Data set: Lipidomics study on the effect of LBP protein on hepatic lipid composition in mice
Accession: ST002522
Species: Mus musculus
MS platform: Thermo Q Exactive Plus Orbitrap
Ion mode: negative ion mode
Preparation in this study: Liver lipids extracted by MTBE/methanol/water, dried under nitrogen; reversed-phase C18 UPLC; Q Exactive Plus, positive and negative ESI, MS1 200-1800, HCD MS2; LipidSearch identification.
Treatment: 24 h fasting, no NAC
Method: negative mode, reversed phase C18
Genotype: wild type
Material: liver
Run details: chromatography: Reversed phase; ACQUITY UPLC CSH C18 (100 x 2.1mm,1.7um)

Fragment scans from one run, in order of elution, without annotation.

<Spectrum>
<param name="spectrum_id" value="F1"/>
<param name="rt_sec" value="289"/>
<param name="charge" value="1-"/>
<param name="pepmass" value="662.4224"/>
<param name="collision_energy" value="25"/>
<peak_mz>381.1744 355.1598 407.1902 116.9278 197.2204 99.9245 301.2261 115.9200 336.7841</peak_mz>
<i>1.00 0.20 0.15 0.12 0.04 0.04 0.04 0.04 0.04</i>
</Spectrum>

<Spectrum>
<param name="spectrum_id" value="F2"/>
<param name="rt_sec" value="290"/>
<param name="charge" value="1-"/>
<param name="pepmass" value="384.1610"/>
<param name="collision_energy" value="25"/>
<peak_mz>358.1806 115.9197 99.9248 116.9273 301.2131 301.2472 100.9254 262.2027</peak_mz>
<i>1.00 0.50 0.49 0.44 0.34 0.20 0.19 0.16</i>
</Spectrum>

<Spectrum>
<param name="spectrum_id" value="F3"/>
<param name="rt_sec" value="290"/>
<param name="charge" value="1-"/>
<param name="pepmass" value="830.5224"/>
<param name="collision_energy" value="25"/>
<peak_mz>762.5364 279.2322 770.5678 283.2634 613.9106 383.9135 290.7996 355.0111</peak_mz>
<i>1.00 0.19 0.08 0.06 0.05 0.04 0.04 0.04</i>
</Spectrum>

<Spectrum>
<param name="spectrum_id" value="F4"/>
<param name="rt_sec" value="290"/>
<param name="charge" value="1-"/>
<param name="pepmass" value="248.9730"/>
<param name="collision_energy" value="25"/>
<peak_mz>248.9729 112.9846 180.9116</peak_mz>
<i>1.00 0.06 0.01</i>
</Spectrum>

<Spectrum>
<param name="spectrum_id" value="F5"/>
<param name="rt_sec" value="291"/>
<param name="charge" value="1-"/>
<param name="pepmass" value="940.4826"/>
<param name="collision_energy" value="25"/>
<peak_mz>736.5186 804.5049 301.2128 301.2462 872.4599</peak_mz>
<i>1.00 0.08 0.08 0.05 0.04</i>
</Spectrum>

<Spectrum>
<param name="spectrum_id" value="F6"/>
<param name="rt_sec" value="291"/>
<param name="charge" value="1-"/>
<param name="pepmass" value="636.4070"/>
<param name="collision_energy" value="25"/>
<peak_mz>301.2168 381.1746 355.1591 275.8305 424.9767 533.3369 124.1649</peak_mz>
<i>1.00 0.68 0.65 0.36 0.35 0.34 0.30</i>
</Spectrum>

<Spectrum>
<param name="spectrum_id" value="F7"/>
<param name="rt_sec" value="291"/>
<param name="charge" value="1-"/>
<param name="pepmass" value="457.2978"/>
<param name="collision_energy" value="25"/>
<peak_mz>115.9195 425.1346 174.9551 172.9538 240.0806 90.1183 328.7203 348.0368 134.1224 138.9711</peak_mz>
<i>1.00 0.51 0.23 0.22 0.12 0.12 0.11 0.11 0.11 0.11</i>
</Spectrum>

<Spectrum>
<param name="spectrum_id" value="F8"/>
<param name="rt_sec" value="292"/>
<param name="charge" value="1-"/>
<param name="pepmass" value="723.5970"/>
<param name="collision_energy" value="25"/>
<peak_mz>283.2642 723.6017 586.5823 575.0308 406.0762</peak_mz>
<i>1.00 0.30 0.07 0.07 0.07</i>
</Spectrum>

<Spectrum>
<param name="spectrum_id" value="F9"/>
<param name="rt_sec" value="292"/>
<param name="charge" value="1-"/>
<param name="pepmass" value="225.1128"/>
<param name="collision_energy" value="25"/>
<peak_mz>225.1121 181.1227 207.1032 181.1599</peak_mz>
<i>1.00 0.33 0.25 0.17</i>
</Spectrum>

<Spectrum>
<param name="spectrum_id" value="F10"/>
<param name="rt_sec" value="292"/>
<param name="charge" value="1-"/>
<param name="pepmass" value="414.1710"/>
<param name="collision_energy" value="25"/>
<peak_mz>369.1750 99.9248 227.7847 301.2352 369.3976 245.1480 110.9511 79.0895</peak_mz>
<i>1.00 0.88 0.76 0.51 0.44 0.43 0.42 0.42</i>
</Spectrum>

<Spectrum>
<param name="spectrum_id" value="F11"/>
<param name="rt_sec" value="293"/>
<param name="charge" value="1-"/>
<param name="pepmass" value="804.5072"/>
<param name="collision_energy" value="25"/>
<peak_mz>736.5195 281.2483 226.8872</peak_mz>
<i>1.00 0.02 0.02</i>
</Spectrum>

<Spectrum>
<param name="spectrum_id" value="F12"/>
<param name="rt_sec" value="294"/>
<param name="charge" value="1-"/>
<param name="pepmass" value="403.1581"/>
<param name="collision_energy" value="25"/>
<peak_mz>403.1589 99.9244 115.9195 301.2206 226.7646 116.9275 198.9220 226.7431 110.1167</peak_mz>
<i>1.00 0.82 0.61 0.46 0.38 0.28 0.27 0.22 0.15</i>
</Spectrum>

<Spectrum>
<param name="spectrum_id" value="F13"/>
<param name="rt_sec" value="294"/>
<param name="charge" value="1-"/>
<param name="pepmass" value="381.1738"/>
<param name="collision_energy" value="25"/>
<peak_mz>381.1736 116.9275 99.9247 115.9197 369.1741 337.1839 227.1907 351.1633 117.9356 301.2144 100.9321 377.1409 363.1634 331.1225 257.1176 100.9249 336.9216 358.1892</peak_mz>
<i>1.00 0.20 0.08 0.07 0.03 0.02 0.01 0.01 0.01 0.01 0.01 0.01 0.01 0.01 0.01 0.01 0.01 0.01</i>
</Spectrum>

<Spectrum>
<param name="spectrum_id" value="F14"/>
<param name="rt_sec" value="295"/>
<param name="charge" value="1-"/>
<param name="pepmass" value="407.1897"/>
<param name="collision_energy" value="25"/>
<peak_mz>407.1897 116.9275 99.9246 115.9195 363.2003 231.0387 144.9068 403.1599 168.0489 367.2942 142.1109</peak_mz>
<i>1.00 0.25 0.16 0.09 0.03 0.03 0.03 0.03 0.02 0.02 0.02</i>
</Spectrum>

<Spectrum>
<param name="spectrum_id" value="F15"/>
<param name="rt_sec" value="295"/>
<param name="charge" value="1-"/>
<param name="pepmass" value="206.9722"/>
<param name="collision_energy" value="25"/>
<peak_mz>162.9821 206.9727 118.9919 163.0033 121.0283 163.0769 163.1124 110.9395 135.0809 110.1275</peak_mz>
<i>1.00 0.46 0.15 0.07 0.06 0.05 0.03 0.03 0.03 0.03</i>
</Spectrum>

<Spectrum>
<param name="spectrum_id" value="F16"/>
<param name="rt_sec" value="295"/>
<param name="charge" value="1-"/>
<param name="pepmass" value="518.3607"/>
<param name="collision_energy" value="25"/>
<peak_mz>518.3612 301.2296 196.0367 290.0810</peak_mz>
<i>1.00 0.19 0.15 0.07</i>
</Spectrum>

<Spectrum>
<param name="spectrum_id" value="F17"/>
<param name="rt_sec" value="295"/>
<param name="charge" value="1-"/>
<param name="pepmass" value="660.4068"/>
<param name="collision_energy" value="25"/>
<peak_mz>381.1760 379.1555 301.2217 304.9138 378.7544 168.0465 400.2817 452.7830</peak_mz>
<i>1.00 0.98 0.56 0.27 0.20 0.19 0.19 0.18</i>
</Spectrum>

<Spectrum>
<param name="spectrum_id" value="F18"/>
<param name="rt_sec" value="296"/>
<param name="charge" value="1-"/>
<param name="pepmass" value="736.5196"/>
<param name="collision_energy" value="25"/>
<peak_mz>736.5189 184.1238</peak_mz>
<i>1.00 0.01</i>
</Spectrum>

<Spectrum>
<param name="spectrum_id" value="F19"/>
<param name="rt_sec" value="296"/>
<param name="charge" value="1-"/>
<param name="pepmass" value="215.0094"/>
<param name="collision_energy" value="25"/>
<peak_mz>215.0092 215.1269 215.0580 215.0483 214.9600 214.9704</peak_mz>
<i>1.00 0.01 0.01 0.01 0.01 0.01</i>
</Spectrum>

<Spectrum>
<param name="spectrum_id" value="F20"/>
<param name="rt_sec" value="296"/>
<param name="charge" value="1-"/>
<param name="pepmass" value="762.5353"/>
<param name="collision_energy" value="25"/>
<peak_mz>762.5347 84.7253 190.6280 227.2871</peak_mz>
<i>1.00 0.04 0.01 0.01</i>
</Spectrum>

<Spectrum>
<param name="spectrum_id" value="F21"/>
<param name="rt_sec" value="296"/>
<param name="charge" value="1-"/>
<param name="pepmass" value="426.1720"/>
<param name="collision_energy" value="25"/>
<peak_mz>381.1729 115.9196 99.9246 144.9227 228.0211 301.2194 116.9280 365.4213 249.0013 378.2087 128.9723 142.1565</peak_mz>
<i>1.00 0.73 0.73 0.29 0.17 0.17 0.16 0.11 0.10 0.10 0.09 0.08</i>
</Spectrum>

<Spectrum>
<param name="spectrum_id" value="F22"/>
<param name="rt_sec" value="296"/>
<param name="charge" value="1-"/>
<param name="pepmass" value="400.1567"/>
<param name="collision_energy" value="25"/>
<peak_mz>115.9197 355.1590 99.9245 144.9235 116.9277 364.1725 136.0403 118.8989 273.8935 100.9325</peak_mz>
<i>1.00 0.98 0.84 0.24 0.23 0.21 0.19 0.16 0.15 0.12</i>
</Spectrum>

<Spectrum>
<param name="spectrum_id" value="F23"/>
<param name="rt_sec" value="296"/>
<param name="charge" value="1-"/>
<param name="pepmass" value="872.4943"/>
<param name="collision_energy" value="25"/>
<peak_mz>736.5191 227.7155 460.8828 126.2204 604.8212 87.1620 304.5862 198.6099</peak_mz>
<i>1.00 0.14 0.07 0.06 0.06 0.06 0.06 0.06</i>
</Spectrum>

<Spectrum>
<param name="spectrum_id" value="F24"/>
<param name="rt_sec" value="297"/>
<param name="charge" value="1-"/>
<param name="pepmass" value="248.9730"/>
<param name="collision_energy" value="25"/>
<peak_mz>248.9728 112.9846 154.9730</peak_mz>
<i>1.00 0.05 0.01</i>
</Spectrum>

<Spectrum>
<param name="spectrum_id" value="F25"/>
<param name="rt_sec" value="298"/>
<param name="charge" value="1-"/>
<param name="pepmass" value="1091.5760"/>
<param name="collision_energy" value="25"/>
<peak_mz>115.9197 158.9747 788.0697 787.9143 921.2463 528.3896 100.9323 301.2205</peak_mz>
<i>1.00 0.67 0.06 0.06 0.06 0.06 0.05 0.05</i>
</Spectrum>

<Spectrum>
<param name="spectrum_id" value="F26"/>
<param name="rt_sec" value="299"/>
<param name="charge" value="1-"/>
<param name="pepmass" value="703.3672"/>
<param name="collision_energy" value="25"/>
<peak_mz>158.9746 115.9197 226.9871 100.9327 301.2275 253.8257 362.9092 185.1142</peak_mz>
<i>1.00 0.98 0.19 0.12 0.11 0.07 0.07 0.05</i>
</Spectrum>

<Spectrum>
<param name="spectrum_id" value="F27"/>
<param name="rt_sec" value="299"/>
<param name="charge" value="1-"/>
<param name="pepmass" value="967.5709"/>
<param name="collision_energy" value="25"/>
<peak_mz>655.4198 709.4338 227.1860 437.2513 221.1537 301.2374 227.1626 454.8813 598.6857 465.9566 301.2043 149.9092 318.2556 278.8565 549.1488 135.0826</peak_mz>
<i>1.00 0.32 0.27 0.19 0.16 0.15 0.15 0.12 0.12 0.12 0.11 0.11 0.11 0.11 0.11 0.10</i>
</Spectrum>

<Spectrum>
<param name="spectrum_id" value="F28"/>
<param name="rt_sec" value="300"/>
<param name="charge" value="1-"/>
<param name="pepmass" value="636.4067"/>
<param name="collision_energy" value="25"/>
<peak_mz>355.1580 381.1745 110.9313 134.8697 379.9060 142.8748</peak_mz>
<i>1.00 0.94 0.38 0.33 0.32 0.32</i>
</Spectrum>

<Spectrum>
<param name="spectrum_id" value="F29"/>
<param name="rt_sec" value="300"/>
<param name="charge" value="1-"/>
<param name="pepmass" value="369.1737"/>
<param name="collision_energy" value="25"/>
<peak_mz>369.1739 116.9275 164.9271 99.9243 115.9194 357.1731 310.3151</peak_mz>
<i>1.00 0.21 0.06 0.05 0.04 0.03 0.03</i>
</Spectrum>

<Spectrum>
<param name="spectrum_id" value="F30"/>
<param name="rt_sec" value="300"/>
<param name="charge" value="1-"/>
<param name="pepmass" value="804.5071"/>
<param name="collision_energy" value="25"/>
<peak_mz>736.5206 281.2490 744.5500 227.9154 255.2318 736.3826 192.1064</peak_mz>
<i>1.00 0.22 0.14 0.10 0.08 0.07 0.05</i>
</Spectrum>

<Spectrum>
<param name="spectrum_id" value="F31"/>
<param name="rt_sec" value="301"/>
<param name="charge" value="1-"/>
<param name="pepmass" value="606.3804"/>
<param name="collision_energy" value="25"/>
<peak_mz>596.0878 275.3764 153.9313 106.2090 95.7089 145.4579</peak_mz>
<i>1.00 0.90 0.86 0.84 0.84 0.83</i>
</Spectrum>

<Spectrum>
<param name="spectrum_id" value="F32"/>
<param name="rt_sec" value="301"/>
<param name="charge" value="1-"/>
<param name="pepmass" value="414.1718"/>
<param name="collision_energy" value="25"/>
<peak_mz>369.1717 115.9194 99.9249 144.9229 318.7809 301.2192</peak_mz>
<i>1.00 0.66 0.56 0.32 0.19 0.19</i>
</Spectrum>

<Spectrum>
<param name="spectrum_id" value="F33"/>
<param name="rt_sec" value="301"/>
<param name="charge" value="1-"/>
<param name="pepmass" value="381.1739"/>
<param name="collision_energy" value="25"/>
<peak_mz>381.1734 116.9274 99.9247 115.9195 369.1736 337.1839 351.1643 100.9251 377.1415 363.1595 100.9322 87.9571 117.9353 119.9707</peak_mz>
<i>1.00 0.20 0.10 0.07 0.03 0.03 0.01 0.01 0.01 0.01 0.01 0.01 0.01 0.01</i>
</Spectrum>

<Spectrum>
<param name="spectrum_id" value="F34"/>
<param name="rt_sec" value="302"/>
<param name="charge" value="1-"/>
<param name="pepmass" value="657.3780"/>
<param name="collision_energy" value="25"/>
<peak_mz>112.9845 227.9408 439.2668 301.2039 471.3228 255.0132</peak_mz>
<i>1.00 0.04 0.03 0.02 0.02 0.02</i>
</Spectrum>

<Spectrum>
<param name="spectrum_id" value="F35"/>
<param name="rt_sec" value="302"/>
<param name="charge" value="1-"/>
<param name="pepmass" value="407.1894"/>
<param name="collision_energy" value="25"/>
<peak_mz>407.1890 116.9274 99.9250 227.9960 115.9201 301.2183 403.1623 332.1939 81.0706 301.2539</peak_mz>
<i>1.00 0.21 0.17 0.10 0.07 0.05 0.05 0.04 0.04 0.04</i>
</Spectrum>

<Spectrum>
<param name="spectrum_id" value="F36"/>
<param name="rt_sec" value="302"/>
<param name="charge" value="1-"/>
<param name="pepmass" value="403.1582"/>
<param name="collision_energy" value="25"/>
<peak_mz>403.1614 99.9248 227.1429 115.9198 301.2140 116.9280 198.9217 154.9325 255.8030 169.9750 259.7292 98.0165 143.8399</peak_mz>
<i>1.00 0.63 0.54 0.43 0.37 0.34 0.27 0.18 0.18 0.17 0.17 0.17 0.17</i>
</Spectrum>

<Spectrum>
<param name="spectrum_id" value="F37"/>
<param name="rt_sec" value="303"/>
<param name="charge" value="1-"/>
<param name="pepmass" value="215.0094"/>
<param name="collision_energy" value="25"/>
<peak_mz>215.0092 215.1275 215.0582 215.0484 214.9607 214.9704</peak_mz>
<i>1.00 0.01 0.01 0.01 0.01 0.01</i>
</Spectrum>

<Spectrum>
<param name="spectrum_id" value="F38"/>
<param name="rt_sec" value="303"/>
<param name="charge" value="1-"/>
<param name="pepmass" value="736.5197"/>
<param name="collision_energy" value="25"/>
<peak_mz>736.5193 184.1241 301.2292 227.2750</peak_mz>
<i>1.00 0.01 0.01 0.01</i>
</Spectrum>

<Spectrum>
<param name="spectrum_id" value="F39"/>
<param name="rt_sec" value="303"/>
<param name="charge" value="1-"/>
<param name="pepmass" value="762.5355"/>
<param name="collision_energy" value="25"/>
<peak_mz>762.5353 227.7604 327.2337</peak_mz>
<i>1.00 0.03 0.01</i>
</Spectrum>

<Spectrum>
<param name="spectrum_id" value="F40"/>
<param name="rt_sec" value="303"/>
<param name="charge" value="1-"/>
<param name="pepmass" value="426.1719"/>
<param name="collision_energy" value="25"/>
<peak_mz>381.1732 115.9196 99.9248 144.9235 116.9276 328.0760 174.0472</peak_mz>
<i>1.00 0.71 0.68 0.19 0.18 0.14 0.13</i>
</Spectrum>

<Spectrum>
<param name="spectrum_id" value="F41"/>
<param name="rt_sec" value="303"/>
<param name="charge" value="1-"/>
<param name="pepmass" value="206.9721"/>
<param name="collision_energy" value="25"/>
<peak_mz>162.9819 206.9726 118.9919 163.0763 121.0287 163.0035 164.8951 163.1115 110.9308 113.1161 140.9885</peak_mz>
<i>1.00 0.58 0.15 0.06 0.05 0.05 0.05 0.04 0.03 0.03 0.03</i>
</Spectrum>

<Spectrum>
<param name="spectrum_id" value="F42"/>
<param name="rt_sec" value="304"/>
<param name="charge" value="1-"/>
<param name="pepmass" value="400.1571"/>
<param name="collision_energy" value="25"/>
<peak_mz>355.1592 99.9249 115.9197 118.8987 144.9224 354.3617 364.1703 90.9440 213.7944 198.7633 116.9284</peak_mz>
<i>1.00 0.69 0.46 0.31 0.28 0.26 0.24 0.21 0.21 0.19 0.19</i>
</Spectrum>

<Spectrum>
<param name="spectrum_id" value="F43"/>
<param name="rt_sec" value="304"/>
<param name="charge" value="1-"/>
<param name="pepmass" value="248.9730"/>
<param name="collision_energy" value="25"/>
<peak_mz>248.9729 112.9845 154.9726</peak_mz>
<i>1.00 0.06 0.01</i>
</Spectrum>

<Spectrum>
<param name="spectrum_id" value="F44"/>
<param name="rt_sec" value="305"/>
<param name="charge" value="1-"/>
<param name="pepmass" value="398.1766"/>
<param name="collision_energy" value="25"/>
<peak_mz>372.1961 116.9275 115.9198 99.9248 398.1790 229.7404 301.2236 168.0570 172.0755</peak_mz>
<i>1.00 0.61 0.56 0.32 0.27 0.26 0.19 0.17 0.12</i>
</Spectrum>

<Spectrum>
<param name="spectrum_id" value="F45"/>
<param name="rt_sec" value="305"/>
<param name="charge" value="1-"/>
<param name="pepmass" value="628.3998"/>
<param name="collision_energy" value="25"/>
<peak_mz>277.1235 301.2280 84.0081 346.2881 225.7378 345.7621</peak_mz>
<i>1.00 0.62 0.40 0.36 0.36 0.35</i>
</Spectrum>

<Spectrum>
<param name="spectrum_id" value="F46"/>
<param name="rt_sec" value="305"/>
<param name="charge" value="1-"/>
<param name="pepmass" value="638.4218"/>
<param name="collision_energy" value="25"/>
<peak_mz>369.1726 301.2197 451.0164 587.0168 508.7867</peak_mz>
<i>1.00 0.34 0.29 0.27 0.26</i>
</Spectrum>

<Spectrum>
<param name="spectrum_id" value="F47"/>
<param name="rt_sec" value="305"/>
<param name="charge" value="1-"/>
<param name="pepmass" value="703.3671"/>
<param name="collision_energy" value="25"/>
<peak_mz>115.9197 158.9746 100.9325 99.9248 116.9271</peak_mz>
<i>1.00 0.93 0.10 0.03 0.02</i>
</Spectrum>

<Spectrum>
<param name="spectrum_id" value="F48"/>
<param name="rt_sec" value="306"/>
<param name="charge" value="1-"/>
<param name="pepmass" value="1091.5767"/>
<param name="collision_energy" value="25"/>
<peak_mz>115.9195 158.9745 226.9889 301.2256 821.5430 215.2203 666.5173 308.7715 866.2133 782.5825 578.3601 557.7847 206.1131</peak_mz>
<i>1.00 0.65 0.21 0.15 0.09 0.09 0.08 0.08 0.07 0.07 0.07 0.07 0.07</i>
</Spectrum>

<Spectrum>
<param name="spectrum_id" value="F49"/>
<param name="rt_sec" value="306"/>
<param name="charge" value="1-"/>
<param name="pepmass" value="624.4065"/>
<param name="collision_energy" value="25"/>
<peak_mz>369.1731 355.1578 301.2075 78.9173 168.0501 418.6944 368.8360 116.9271 154.0969</peak_mz>
<i>1.00 0.82 0.69 0.43 0.37 0.34 0.29 0.29 0.26</i>
</Spectrum>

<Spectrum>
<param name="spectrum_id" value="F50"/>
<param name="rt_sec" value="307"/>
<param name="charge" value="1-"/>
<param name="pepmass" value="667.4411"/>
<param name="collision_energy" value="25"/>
<peak_mz>115.9197 158.9743 255.2335 100.9328 516.3945 323.0182 149.8353 80.9736 148.8360</peak_mz>
<i>1.00 0.94 0.18 0.17 0.13 0.13 0.12 0.12 0.11</i>
</Spectrum>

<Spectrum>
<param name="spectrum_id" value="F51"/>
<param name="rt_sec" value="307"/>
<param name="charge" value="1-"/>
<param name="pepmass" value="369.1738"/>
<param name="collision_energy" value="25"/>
<peak_mz>369.1734 116.9274 99.9247 115.9196 357.1717 325.1857 164.9263 339.1623 227.1925 174.9548 117.9348 227.1688 365.1431 168.0581</peak_mz>
<i>1.00 0.21 0.05 0.05 0.03 0.02 0.02 0.02 0.01 0.01 0.01 0.01 0.01 0.01</i>
</Spectrum>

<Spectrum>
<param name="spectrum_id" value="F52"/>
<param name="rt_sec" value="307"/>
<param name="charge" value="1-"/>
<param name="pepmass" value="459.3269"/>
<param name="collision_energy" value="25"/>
<peak_mz>459.3269 226.8911 427.1393 174.9553 301.2309 254.9162 252.9494 76.0692 192.0908</peak_mz>
<i>1.00 0.03 0.02 0.02 0.02 0.02 0.01 0.01 0.01</i>
</Spectrum>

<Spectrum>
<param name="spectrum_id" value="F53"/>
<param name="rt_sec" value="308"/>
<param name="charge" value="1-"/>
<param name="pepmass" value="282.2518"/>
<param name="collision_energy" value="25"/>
<peak_mz>282.2516 192.8509 193.5738 77.2940 131.5760 97.8271</peak_mz>
<i>1.00 0.04 0.04 0.03 0.03 0.03</i>
</Spectrum>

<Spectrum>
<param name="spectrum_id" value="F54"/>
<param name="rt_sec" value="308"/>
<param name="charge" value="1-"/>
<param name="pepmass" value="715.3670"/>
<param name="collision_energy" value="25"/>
<peak_mz>115.9196 158.9746 100.9328 238.7434 596.5901 110.9451 299.0942 123.0647</peak_mz>
<i>1.00 0.94 0.10 0.08 0.07 0.07 0.06 0.06</i>
</Spectrum>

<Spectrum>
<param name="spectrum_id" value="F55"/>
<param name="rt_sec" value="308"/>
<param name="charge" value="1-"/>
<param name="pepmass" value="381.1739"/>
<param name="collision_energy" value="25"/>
<peak_mz>381.1736 116.9275 99.9246 115.9195 369.1728 351.1642 337.1827 100.9250 229.8185 377.1411 297.7593 301.2156 252.9384 100.9323 157.1365</peak_mz>
<i>1.00 0.21 0.10 0.06 0.03 0.02 0.02 0.02 0.01 0.01 0.01 0.01 0.01 0.01 0.01</i>
</Spectrum>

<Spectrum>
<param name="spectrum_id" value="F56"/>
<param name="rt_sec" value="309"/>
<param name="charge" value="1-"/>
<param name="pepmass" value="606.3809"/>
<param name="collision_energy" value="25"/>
<peak_mz>606.3835 277.1236 301.2246 278.1257 149.9685 562.7785 223.9856 124.0070 289.9024 90.0340 91.1000</peak_mz>
<i>1.00 0.14 0.10 0.07 0.05 0.04 0.04 0.04 0.03 0.03 0.03</i>
</Spectrum>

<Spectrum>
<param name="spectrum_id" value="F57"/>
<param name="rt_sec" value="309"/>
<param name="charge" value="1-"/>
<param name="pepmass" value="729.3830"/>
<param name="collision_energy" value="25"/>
<peak_mz>115.9196 158.9745 100.9326 301.2158 99.9250 617.3229 319.3250</peak_mz>
<i>1.00 0.97 0.08 0.05 0.03 0.02 0.02</i>
</Spectrum>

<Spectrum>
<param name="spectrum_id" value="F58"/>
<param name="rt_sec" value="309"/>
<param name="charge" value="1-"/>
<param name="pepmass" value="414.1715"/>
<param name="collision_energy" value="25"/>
<peak_mz>369.1722 115.9198 99.9248 374.8225 144.9105 262.9482 382.4449 89.9736</peak_mz>
<i>1.00 0.84 0.82 0.17 0.16 0.16 0.16 0.16</i>
</Spectrum>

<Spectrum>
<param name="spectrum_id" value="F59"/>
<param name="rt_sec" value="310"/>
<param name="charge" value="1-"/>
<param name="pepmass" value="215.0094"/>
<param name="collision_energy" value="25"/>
<peak_mz>215.0093 215.1277 215.0579 215.0485 214.9600</peak_mz>
<i>1.00 0.01 0.01 0.01 0.01</i>
</Spectrum>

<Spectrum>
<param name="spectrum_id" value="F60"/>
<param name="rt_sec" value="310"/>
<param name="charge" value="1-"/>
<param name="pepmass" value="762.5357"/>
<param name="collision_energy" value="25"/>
<peak_mz>762.5350 229.8578 255.2339 444.8838 533.5267</peak_mz>
<i>1.00 0.01 0.01 0.01 0.01</i>
</Spectrum>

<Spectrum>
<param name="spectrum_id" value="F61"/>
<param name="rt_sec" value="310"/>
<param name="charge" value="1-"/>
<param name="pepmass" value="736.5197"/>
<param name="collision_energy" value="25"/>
<peak_mz>736.5195 227.7571 301.2287 168.0456 561.2720 479.5064 278.9267 247.2405 304.9581</peak_mz>
<i>1.00 0.04 0.02 0.02 0.02 0.02 0.02 0.02 0.02</i>
</Spectrum>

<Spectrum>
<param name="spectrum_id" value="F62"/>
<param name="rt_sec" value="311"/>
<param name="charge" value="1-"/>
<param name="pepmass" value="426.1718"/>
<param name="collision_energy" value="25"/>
<peak_mz>381.1754 99.9248 115.9193 301.2250 144.9225 360.8120 298.8835</peak_mz>
<i>1.00 0.78 0.73 0.29 0.27 0.13 0.12</i>
</Spectrum>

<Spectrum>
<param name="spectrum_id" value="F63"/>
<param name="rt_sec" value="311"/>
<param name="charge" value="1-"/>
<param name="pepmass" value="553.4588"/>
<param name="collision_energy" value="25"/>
<peak_mz>170.1181 98.2664 110.8031</peak_mz>
<i>1.00 0.44 0.38</i>
</Spectrum>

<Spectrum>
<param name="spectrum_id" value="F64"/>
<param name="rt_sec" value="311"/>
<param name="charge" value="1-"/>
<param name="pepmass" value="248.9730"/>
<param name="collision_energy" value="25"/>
<peak_mz>248.9728 112.9846 154.9729 180.9120</peak_mz>
<i>1.00 0.06 0.01 0.01</i>
</Spectrum>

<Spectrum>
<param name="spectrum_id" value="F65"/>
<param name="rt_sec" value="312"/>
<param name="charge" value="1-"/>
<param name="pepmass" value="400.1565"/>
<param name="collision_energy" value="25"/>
<peak_mz>355.1581 115.9194 99.9247 364.1739 144.9217 368.9945 95.9317 170.2112 117.8486</peak_mz>
<i>1.00 0.68 0.58 0.25 0.23 0.21 0.20 0.20 0.19</i>
</Spectrum>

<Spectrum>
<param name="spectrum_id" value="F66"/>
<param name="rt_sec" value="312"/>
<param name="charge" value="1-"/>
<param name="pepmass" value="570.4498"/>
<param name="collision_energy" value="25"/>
<peak_mz>310.2824 277.1219 301.2194 309.2784 278.1249 168.0560 130.0323 434.8714 150.1327 239.2882 86.9038 206.8707 532.3612 94.8923</peak_mz>
<i>1.00 0.78 0.63 0.37 0.37 0.34 0.33 0.32 0.30 0.30 0.29 0.28 0.27 0.25</i>
</Spectrum>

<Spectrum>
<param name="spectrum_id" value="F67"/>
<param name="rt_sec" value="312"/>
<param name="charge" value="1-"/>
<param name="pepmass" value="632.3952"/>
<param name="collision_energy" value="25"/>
<peak_mz>226.7537 301.2172 368.0114 197.2259 89.9133</peak_mz>
<i>1.00 0.77 0.40 0.34 0.32</i>
</Spectrum>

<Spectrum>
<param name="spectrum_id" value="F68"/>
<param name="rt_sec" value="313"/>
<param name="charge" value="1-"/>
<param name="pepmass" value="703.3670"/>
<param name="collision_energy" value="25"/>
<peak_mz>115.9196 158.9748 100.9324 301.2370 116.9272 580.7195 86.1200</peak_mz>
<i>1.00 0.92 0.09 0.06 0.05 0.04 0.04</i>
</Spectrum>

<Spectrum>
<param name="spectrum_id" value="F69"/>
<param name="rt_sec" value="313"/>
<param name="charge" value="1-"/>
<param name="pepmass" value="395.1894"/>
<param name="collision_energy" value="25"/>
<peak_mz>395.1897 116.9274 99.9248 115.9195 383.1911 190.9271 174.9546 351.1980 144.8938 146.9382 365.1805 168.0337</peak_mz>
<i>1.00 0.22 0.08 0.05 0.04 0.03 0.02 0.02 0.02 0.01 0.01 0.01</i>
</Spectrum>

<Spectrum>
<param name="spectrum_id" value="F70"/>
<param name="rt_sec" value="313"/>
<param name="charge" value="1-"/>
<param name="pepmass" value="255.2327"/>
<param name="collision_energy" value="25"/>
<peak_mz>255.2325 186.9279</peak_mz>
<i>1.00 0.03</i>
</Spectrum>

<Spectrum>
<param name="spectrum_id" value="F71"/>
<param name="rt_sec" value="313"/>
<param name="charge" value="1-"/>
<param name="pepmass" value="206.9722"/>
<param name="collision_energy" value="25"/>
<peak_mz>162.9820 206.9725 118.9919 121.0281 163.1123 164.8946 163.0755 163.0390 174.8600 135.0810</peak_mz>
<i>1.00 0.49 0.13 0.07 0.04 0.04 0.04 0.04 0.04 0.03</i>
</Spectrum>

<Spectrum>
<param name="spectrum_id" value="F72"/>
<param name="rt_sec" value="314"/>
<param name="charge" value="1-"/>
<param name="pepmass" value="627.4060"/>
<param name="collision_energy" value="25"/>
<peak_mz>277.1221 468.7710 377.2253 156.0330 290.8930 301.2332 115.0571</peak_mz>
<i>1.00 0.69 0.62 0.56 0.55 0.53 0.44</i>
</Spectrum>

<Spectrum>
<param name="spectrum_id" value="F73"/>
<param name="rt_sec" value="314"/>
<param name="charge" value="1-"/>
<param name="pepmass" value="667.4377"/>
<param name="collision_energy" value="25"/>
<peak_mz>115.9196 158.9745 301.2332 255.2345 100.9321 330.2205 144.8993 620.9263 519.6974</peak_mz>
<i>1.00 0.93 0.10 0.09 0.09 0.09 0.08 0.08 0.07</i>
</Spectrum>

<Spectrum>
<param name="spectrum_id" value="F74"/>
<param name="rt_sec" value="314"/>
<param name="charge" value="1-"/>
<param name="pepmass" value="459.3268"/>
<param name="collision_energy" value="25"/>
<peak_mz>459.3271 301.2191 427.1381 110.9503 174.9557 376.8317 180.1480 345.0574</peak_mz>
<i>1.00 0.07 0.06 0.03 0.02 0.02 0.02 0.02</i>
</Spectrum>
